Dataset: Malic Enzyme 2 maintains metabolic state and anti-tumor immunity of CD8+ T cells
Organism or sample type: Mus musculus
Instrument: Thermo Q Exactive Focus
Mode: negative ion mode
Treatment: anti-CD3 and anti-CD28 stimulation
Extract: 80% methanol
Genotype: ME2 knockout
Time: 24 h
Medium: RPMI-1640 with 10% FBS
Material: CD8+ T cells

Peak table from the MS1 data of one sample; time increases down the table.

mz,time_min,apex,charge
213.186,25.36,3.2e5,1
148.973,25.41,1.9e5,-
201.020,25.42,8.9e5,-
129.092,25.42,1.4e5,-
269.213,25.44,2.8e5,-
425.124,25.44,2.0e5,-
155.027,25.44,1.3e5,-
106.041,25.45,2.2e6,-
178.984,25.45,1.5e6,-
91.030,25.45,3.5e5,-
105.046,25.45,1.6e5,-
92.026,25.45,1.6e5,-
82.030,25.45,1.5e5,-
336.910,25.45,1.4e5,-
173.958,25.47,2.0e6,-
295.229,25.47,2.3e5,-
299.202,25.47,1.4e5,-
179.038,25.48,1.4e6,-
593.132,25.48,1.6e5,-
114.936,25.50,1.8e6,-
321.221,25.50,8.9e5,1
225.187,25.50,1.4e5,-
174.955,25.51,1.3e6,-
96.978,25.51,8.7e5,-
258.969,25.51,1.4e5,-
300.980,25.51,1.4e5,-
172.953,25.51,1.3e5,-
265.148,25.53,1.8e6,1
293.213,25.53,1.3e5,-
297.244,25.54,5.8e5,-
311.296,25.54,3.3e5,1
469.091,25.54,1.4e5,-
96.978,25.57,9.7e5,-
277.218,25.57,2.5e5,-
123.902,25.57,1.4e5,-
303.034,25.59,1.3e5,-
283.254,25.60,3.1e5,-
119.014,25.60,1.5e5,-
204.971,25.60,1.5e5,-
73.030,25.62,8.7e5,-
299.260,25.62,4.7e5,-
365.268,25.62,4.2e5,-
352.225,25.62,1.3e5,-
114.936,25.64,2.1e6,-
473.284,25.64,7.4e5,-
379.253,25.64,6.2e5,1
255.241,25.64,4.1e5,-
301.218,25.64,2.1e5,-
335.052,25.64,1.9e5,-
297.281,25.64,1.6e5,-
309.281,25.64,1.4e5,-
255.290,25.64,1.3e5,-
269.249,25.65,1.5e6,1
120.017,25.65,1.0e6,-
303.200,25.65,9.8e5,1
297.154,25.65,7.0e5,1
349.243,25.65,2.1e5,-
295.265,25.65,1.8e5,-
375.258,25.65,1.6e5,-
134.047,25.65,1.6e5,-
241.218,25.67,2.2e6,1
253.218,25.67,1.4e6,1
337.206,25.67,1.1e6,1
96.978,25.67,1.1e6,-
309.175,25.67,7.7e5,-
337.237,25.67,7.2e5,1
353.201,25.67,7.0e5,1
321.211,25.67,6.2e5,1
381.232,25.67,5.7e5,1
397.227,25.67,5.4e5,1
271.228,25.67,3.8e5,-
441.254,25.67,3.7e5,-
275.169,25.67,3.6e5,-
485.281,25.67,2.7e5,1
356.921,25.67,2.4e5,-
632.174,25.67,2.2e5,-
221.155,25.67,1.9e5,-
337.312,25.67,1.7e5,-
404.285,25.67,1.6e5,-
393.269,25.67,1.4e5,-
264.161,25.67,1.3e5,-
334.939,25.68,1.6e6,-
351.222,25.68,7.1e5,-
96.970,25.68,6.6e5,-
174.947,25.68,3.6e5,-
358.976,25.68,3.5e5,-
371.869,25.68,3.0e5,-
338.965,25.68,2.9e5,-
267.233,25.68,2.8e5,-
474.287,25.68,2.6e5,-
83.036,25.68,2.3e5,-
273.093,25.68,2.3e5,-
136.937,25.68,1.8e5,-
416.888,25.68,1.7e5,-
274.972,25.68,1.7e5,-
398.932,25.68,1.6e5,-
529.306,25.68,1.6e5,-
425.259,25.68,1.6e5,-
180.981,25.68,1.4e5,-
309.102,25.68,1.3e5,-
458.066,25.68,1.3e5,-
178.984,25.70,1.5e6,-
299.009,25.70,5.4e5,-
293.892,25.70,4.7e5,-
78.959,25.70,3.3e5,-
294.889,25.70,2.9e5,-
278.944,25.70,2.5e5,-
311.902,25.70,2.4e5,-
336.936,25.70,2.4e5,-
316.928,25.70,2.2e5,-
268.998,25.70,1.4e5,-
292.946,25.70,1.4e5,-
280.998,25.71,2.2e5,-
398.125,25.71,2.1e5,-
186.114,25.73,1.8e5,-
235.122,25.73,1.8e5,-
198.999,25.73,1.6e5,-
201.020,25.76,1.0e6,-
279.922,25.77,2.4e5,-
146.966,25.82,8.8e5,-
134.973,25.85,6.6e5,-
106.041,25.91,1.9e6,-
73.030,25.91,6.9e5,-
159.010,25.94,9.3e5,-
